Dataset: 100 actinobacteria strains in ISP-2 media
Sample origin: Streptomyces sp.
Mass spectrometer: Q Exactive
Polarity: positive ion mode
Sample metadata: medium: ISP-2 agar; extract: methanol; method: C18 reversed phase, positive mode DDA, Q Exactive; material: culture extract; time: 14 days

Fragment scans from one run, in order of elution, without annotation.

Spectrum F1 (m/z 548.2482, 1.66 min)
168.1019 ... 8
185.1286 ... 7
201.1232 ... 8
233.1285 ... 8
250.1549 ... 9
266.1500 ... 8
332.1605 ... 100
333.1642 ... 11
350.1708 ... 5
450.2711 ... 29

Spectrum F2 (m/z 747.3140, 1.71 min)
230.0770 ... 27
288.0828 ... 15
384.1161 ... 10
385.0986 ... 18
402.1255 ... 100
403.1815 ... 10
487.2148 ... 18
496.1318 ... 12
514.1401 ... 12
515.2086 ... 13

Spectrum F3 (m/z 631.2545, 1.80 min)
129.1020 ... 1
215.1391 ... 1
429.1750 ... 1
430.1754 ... 1
512.1818 ... 1
613.2656 ... 1
631.2562 ... 100

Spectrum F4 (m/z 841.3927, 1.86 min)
169.0971 ... 11
187.1077 ... 100
243.1337 ... 9
245.0767 ... 10
342.1296 ... 10
355.1975 ... 26
358.1608 ... 14
411.2237 ... 9
487.2033 ... 12
655.2942 ... 8

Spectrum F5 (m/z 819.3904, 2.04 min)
166.0533 ... 6
226.1186 ... 9
237.0904 ... 5
243.1341 ... 4
294.1118 ... 5
327.1659 ... 6
357.1766 ... 5
391.1646 ... 100
392.1673 ... 10
478.1969 ... 15

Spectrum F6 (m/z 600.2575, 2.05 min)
315.0636 ... 4
397.1296 ... 3
414.1558 ... 15
468.1666 ... 3
496.1613 ... 13
514.1712 ... 2
582.2396 ... 3
583.2299 ... 26
584.2321 ... 4
600.2559 ... 100

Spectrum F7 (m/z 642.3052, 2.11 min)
343.0953 ... 3
414.1559 ... 2
426.0696 ... 5
442.1873 ... 13
454.1499 ... 3
524.1924 ... 13
542.2023 ... 2
624.2949 ... 3
625.2750 ... 5
642.3051 ... 100

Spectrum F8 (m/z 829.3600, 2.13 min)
213.0869 ... 52
230.1135 ... 15
245.1132 ... 81
260.0877 ... 14
326.1710 ... 34
454.1568 ... 18
472.1674 ... 17
567.2408 ... 21
585.2516 ... 100
586.2541 ... 17

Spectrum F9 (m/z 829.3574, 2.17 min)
213.0869 ... 53
230.1135 ... 17
245.1132 ... 71
260.0876 ... 13
326.1708 ... 32
373.1717 ... 14
454.1569 ... 15
567.2419 ... 19
585.2514 ... 100
586.2542 ... 18

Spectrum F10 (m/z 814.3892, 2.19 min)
414.1559 ... 9
468.1657 ... 3
496.1615 ... 13
554.2512 ... 4
572.2617 ... 7
614.2727 ... 8
654.2679 ... 4
696.2777 ... 16
697.2797 ... 3
814.3882 ... 100

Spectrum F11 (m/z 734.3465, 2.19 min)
187.1077 ... 6
201.1232 ... 12
233.1284 ... 5
305.2182 ... 14
332.1605 ... 100
333.1638 ... 11
532.2763 ... 25
533.2797 ... 5
636.3715 ... 26
637.3751 ... 5

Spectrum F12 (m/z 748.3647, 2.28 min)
168.1019 ... 4
201.1233 ... 18
233.1284 ... 4
319.2339 ... 18
332.1604 ... 100
333.1637 ... 9
450.2710 ... 5
532.2764 ... 24
650.3873 ... 30
651.3903 ... 5

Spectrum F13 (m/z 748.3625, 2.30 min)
201.1233 ... 18
233.1285 ... 5
319.2339 ... 18
332.1605 ... 100
333.1638 ... 9
350.1709 ... 5
450.2710 ... 5
532.2764 ... 26
650.3873 ... 32
651.3901 ... 6

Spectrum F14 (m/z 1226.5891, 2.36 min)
177.0759 ... 13
240.1338 ... 11
270.1085 ... 13
300.1189 ... 15
339.2021 ... 16
357.2131 ... 23
456.2814 ... 10
502.2137 ... 22
569.2202 ... 100
771.3154 ... 69

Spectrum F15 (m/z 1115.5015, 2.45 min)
284.1243 ... 13
340.1979 ... 17
355.1619 ... 21
368.1930 ... 45
549.2668 ... 100
567.2408 ... 33
580.2712 ... 17
761.3466 ... 45
934.4271 ... 13
1115.5004 ... 44

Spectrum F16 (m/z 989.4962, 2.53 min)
137.0457 ... 8
201.1231 ... 11
257.1494 ... 18
261.0759 ... 5
279.0864 ... 5
319.2339 ... 16
401.2393 ... 4
457.2661 ... 6
575.3760 ... 100
576.3793 ... 12

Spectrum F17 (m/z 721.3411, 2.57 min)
185.1649 ... 24
187.1076 ... 5
201.1233 ... 9
213.0871 ... 6
213.1597 ... 20
279.1339 ... 100
280.1373 ... 7
344.1453 ... 7
394.1609 ... 9
443.2129 ... 8

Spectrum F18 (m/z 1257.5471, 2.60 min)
177.0758 ... 25
213.0870 ... 19
227.1027 ... 35
242.1499 ... 24
260.1607 ... 27
355.1615 ... 55
439.1830 ... 16
486.2560 ... 100
698.3359 ... 63
772.2990 ... 20

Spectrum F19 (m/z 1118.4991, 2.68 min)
270.1082 ... 35
300.1197 ... 21
369.1767 ... 43
451.2188 ... 29
569.2202 ... 61
668.2888 ... 100
669.2925 ... 12
750.3301 ... 42
1019.4312 ... 14
1118.5021 ... 30

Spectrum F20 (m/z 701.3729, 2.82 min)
187.1440 ... 37
197.1285 ... 9
215.1390 ... 59
243.1339 ... 7
245.1132 ... 100
246.1172 ... 6
344.1816 ... 87
345.1848 ... 9
429.2706 ... 5
457.2653 ... 6

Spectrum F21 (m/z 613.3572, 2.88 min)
155.0815 ... 23
171.1128 ... 4
240.1705 ... 4
247.1288 ... 12
268.1656 ... 33
304.1502 ... 5
367.2343 ... 4
383.1919 ... 4
401.2032 ... 100
402.2066 ... 11

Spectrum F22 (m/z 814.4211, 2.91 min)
213.0870 ... 58
261.1446 ... 30
284.1604 ... 52
326.1709 ... 57
328.1143 ... 54
441.1967 ... 19
455.2140 ... 18
473.2242 ... 100
554.2812 ... 17
667.3661 ... 20

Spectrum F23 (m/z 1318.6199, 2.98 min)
201.1235 ... 8
270.1086 ... 24
300.1193 ... 14
451.2194 ... 20
551.2092 ... 9
569.2203 ... 100
668.2874 ... 12
750.3289 ... 31
751.3348 ... 6
1019.4332 ... 42

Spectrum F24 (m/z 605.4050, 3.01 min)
185.1284 ... 27
201.1233 ... 61
202.1268 ... 27
221.1649 ... 15
243.1339 ... 23
267.1339 ... 14
303.1703 ... 90
303.2389 ... 72
487.2914 ... 43
605.4030 ... 100

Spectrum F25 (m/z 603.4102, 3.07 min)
183.1128 ... 8
201.1233 ... 100
202.1268 ... 16
243.1339 ... 33
285.1808 ... 28
319.2339 ... 29
361.2445 ... 12
401.2394 ... 29
402.2427 ... 22
603.4070 ... 37

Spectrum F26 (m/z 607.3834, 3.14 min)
120.0808 ... 11
185.1285 ... 14
201.1233 ... 23
249.1234 ... 8
289.2231 ... 14
303.1702 ... 100
304.1738 ... 10
305.2184 ... 21
470.2612 ... 8
607.3810 ... 32

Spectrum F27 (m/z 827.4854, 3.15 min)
312.1553 ... 98
314.1708 ... 36
411.2238 ... 100
425.2394 ... 82
496.3120 ... 59
510.2923 ... 92
524.3079 ... 93
595.3809 ... 30
609.3615 ... 43
623.3763 ... 81

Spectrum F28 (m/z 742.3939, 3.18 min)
229.1546 ... 4
381.1548 ... 2
424.1646 ... 3
524.2656 ... 7
606.2721 ... 6
624.2811 ... 5
707.3504 ... 2
724.3818 ... 32
725.3835 ... 8
742.3926 ... 100

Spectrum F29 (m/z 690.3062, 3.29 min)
201.1232 ... 54
202.1269 ... 7
319.2338 ... 29
353.2064 ... 12
371.2176 ... 19
372.2207 ... 8
401.2394 ... 15
490.1873 ... 12
572.1926 ... 12
690.3049 ... 100

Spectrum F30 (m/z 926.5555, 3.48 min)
169.1333 ... 22
197.1285 ... 20
312.1553 ... 100
383.2289 ... 26
411.2238 ... 80
482.2972 ... 20
510.2921 ... 97
609.3608 ... 52
623.3768 ... 33
722.4450 ... 23

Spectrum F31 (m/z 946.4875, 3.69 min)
263.1390 ... 100
272.1242 ... 52
286.1399 ... 44
357.2132 ... 56
371.2285 ... 21
385.2085 ... 65
399.2239 ... 44
553.2615 ... 23
571.2721 ... 54
684.3566 ... 24

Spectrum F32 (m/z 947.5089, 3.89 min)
213.1598 ... 22
233.1284 ... 40
261.1234 ... 100
374.2073 ... 66
376.1502 ... 26
443.2116 ... 22
473.2756 ... 23
505.3010 ... 27
604.2604 ... 22
703.3293 ... 34

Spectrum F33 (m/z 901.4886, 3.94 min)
187.0716 ... 9
227.1755 ... 14
229.1181 ... 14
243.1339 ... 26
300.1556 ... 17
342.2025 ... 16
358.1610 ... 100
426.2234 ... 10
443.2501 ... 39
471.2451 ... 59

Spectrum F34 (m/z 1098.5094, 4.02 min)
256.1443 ... 18
284.1240 ... 12
284.1393 ... 43
341.1609 ... 11
399.1510 ... 52
456.1876 ... 28
484.2401 ... 11
512.2350 ... 21
587.2825 ... 100
588.2857 ... 14

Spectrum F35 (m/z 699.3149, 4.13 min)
370.1069 ... 7
385.1414 ... 8
402.1454 ... 5
467.2078 ... 12
484.2345 ... 31
538.2446 ... 14
566.2400 ... 67
567.2431 ... 11
681.3014 ... 14
699.3143 ... 100

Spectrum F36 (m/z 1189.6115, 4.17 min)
286.1401 ... 11
314.1501 ... 13
385.2083 ... 9
399.2239 ... 8
508.2393 ... 11
531.2925 ... 18
541.2762 ... 12
559.2876 ... 18
692.3250 ... 100
693.3286 ... 14

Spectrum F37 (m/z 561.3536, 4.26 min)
173.1285 ... 24
201.1233 ... 54
226.1437 ... 19
243.1339 ... 58
309.1808 ... 100
319.2339 ... 28
327.1914 ... 54
380.2541 ... 17
426.2601 ... 11
561.3606 ... 46

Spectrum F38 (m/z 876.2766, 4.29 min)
316.1689 ... 33
362.1743 ... 20
597.1882 ... 11
666.2468 ... 16
709.2415 ... 100
710.2452 ... 24
760.2873 ... 12
778.2993 ... 98
779.3023 ... 26
876.2761 ... 29

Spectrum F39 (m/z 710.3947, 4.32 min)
511.3093 ... 1
593.3519 ... 1
621.3469 ... 6
622.3409 ... 1
639.3578 ... 7
640.3598 ... 1
666.3641 ... 3
692.3845 ... 12
693.3876 ... 3
710.3947 ... 100

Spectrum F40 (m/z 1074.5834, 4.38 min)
185.0919 ... 6
286.1399 ... 9
314.1499 ... 11
332.1604 ... 8
385.2081 ... 8
389.1820 ... 7
393.2133 ... 13
399.2242 ... 9
577.2982 ... 100
578.3013 ... 11

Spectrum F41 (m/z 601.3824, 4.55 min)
173.1286 ... 14
201.1234 ... 25
266.1752 ... 21
284.1857 ... 33
323.1968 ... 10
349.2123 ... 100
350.2156 ... 11
367.2228 ... 48
420.2861 ... 15
466.2915 ... 11

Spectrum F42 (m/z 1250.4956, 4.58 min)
683.2963 ... 10
797.3311 ... 1
868.3653 ... 100
869.3676 ... 14

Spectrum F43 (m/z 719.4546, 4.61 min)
187.1441 ... 35
215.1391 ... 27
217.1183 ... 62
319.2017 ... 77
330.2021 ... 15
337.2121 ... 100
404.2906 ... 25
422.3013 ... 21
431.2501 ... 19
450.2962 ... 67

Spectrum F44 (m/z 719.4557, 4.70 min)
173.1285 ... 28
201.1233 ... 22
217.1184 ... 66
316.1866 ... 20
333.2173 ... 100
351.2279 ... 90
404.2908 ... 23
417.2345 ... 22
422.3013 ... 18
450.2963 ... 73

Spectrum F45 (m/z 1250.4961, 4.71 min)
683.2964 ... 11
868.3652 ... 100
869.3680 ... 14

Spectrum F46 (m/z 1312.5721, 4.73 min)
358.1721 ... 62
390.1984 ... 25
429.2092 ... 60
484.2038 ... 70
501.2303 ... 62
518.2567 ... 42
555.2415 ... 34
572.2675 ... 55
661.3151 ... 100
846.3821 ... 28

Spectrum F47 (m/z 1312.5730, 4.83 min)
358.1719 ... 62
390.1988 ... 29
429.2091 ... 55
484.2037 ... 69
501.2301 ... 57
518.2568 ... 48
555.2408 ... 41
572.2672 ... 67
661.3149 ... 100
846.3846 ... 42

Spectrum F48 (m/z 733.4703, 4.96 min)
187.1440 ... 47
215.1390 ... 33
217.1183 ... 72
233.1496 ... 31
330.2021 ... 29
333.2172 ... 77
351.2277 ... 100
418.3067 ... 22
431.2501 ... 24
464.3121 ... 59

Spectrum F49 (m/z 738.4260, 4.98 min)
539.3422 ... 1
623.4010 ... 1
649.3769 ... 1
650.3605 ... 1
667.3886 ... 12
668.3917 ... 3
694.3947 ... 2
706.4005 ... 1
720.4180 ... 3
738.4259 ... 100

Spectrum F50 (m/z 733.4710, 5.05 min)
187.1441 ... 45
215.1391 ... 53
217.1184 ... 90
233.1496 ... 100
268.1908 ... 49
333.2172 ... 44
351.2278 ... 75
369.2386 ... 37
464.3122 ... 62
482.3226 ... 37

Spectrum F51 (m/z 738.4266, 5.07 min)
341.2077 ... 2
539.3419 ... 1
621.3823 ... 1
650.3607 ... 2
667.3879 ... 10
668.3953 ... 2
694.3977 ... 4
720.4206 ... 7
721.4177 ... 2
738.4258 ... 100

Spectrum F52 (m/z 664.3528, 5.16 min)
123.0803 ... 1
493.2276 ... 6
520.2380 ... 3
564.2639 ... 30
565.2654 ... 4
575.3050 ... 1
593.3157 ... 7
646.3414 ... 6
647.3454 ... 1
664.3527 ... 100

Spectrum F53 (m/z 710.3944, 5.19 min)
511.3097 ... 2
596.2900 ... 1
621.3457 ... 1
639.3576 ... 15
640.3607 ... 3
666.3625 ... 2
667.3724 ... 1
692.3826 ... 5
693.3874 ... 2
710.3946 ... 100

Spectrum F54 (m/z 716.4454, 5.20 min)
187.1440 ... 24
201.1232 ... 20
215.1389 ... 20
217.1183 ... 100
218.1218 ... 15
231.1339 ... 38
316.1867 ... 15
330.2023 ... 17
417.2342 ... 34
431.2501 ... 16

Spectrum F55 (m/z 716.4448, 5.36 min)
173.1285 ... 18
201.1233 ... 21
217.1184 ... 100
250.1801 ... 10
316.1866 ... 26
333.2171 ... 22
351.2277 ... 15
417.2344 ... 19
432.2854 ... 12
450.2961 ... 11

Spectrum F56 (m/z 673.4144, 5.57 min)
173.1284 ... 21
201.1233 ... 24
217.1183 ... 100
231.1340 ... 14
240.1594 ... 18
316.1865 ... 33
323.1964 ... 40
394.2703 ... 13
417.2344 ... 16
422.2650 ... 17

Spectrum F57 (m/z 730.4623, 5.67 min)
187.1441 ... 20
215.1390 ... 22
217.1183 ... 100
231.1339 ... 13
250.1799 ... 10
330.2024 ... 29
333.2176 ... 22
351.2278 ... 15
417.2343 ... 17
431.2503 ... 14

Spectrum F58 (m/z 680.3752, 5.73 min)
187.1441 ... 7
217.1183 ... 13
231.1339 ... 6
330.2023 ... 3
333.2173 ... 6
609.3471 ... 22
610.3506 ... 5
636.3538 ... 4
662.3732 ... 4
680.3842 ... 100

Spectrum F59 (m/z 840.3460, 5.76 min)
287.0190 ... 11
342.0624 ... 44
381.0732 ... 29
398.0759 ... 59
511.1135 ... 39
525.2158 ... 25
528.1411 ... 100
529.1461 ... 28
553.2117 ... 20
840.3453 ... 43

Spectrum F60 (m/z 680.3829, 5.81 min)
231.1337 ... 1
481.3000 ... 2
565.3191 ... 1
565.3582 ... 2
592.3179 ... 1
609.3472 ... 21
610.3502 ... 4
636.3539 ... 3
662.3731 ... 3
680.3843 ... 100
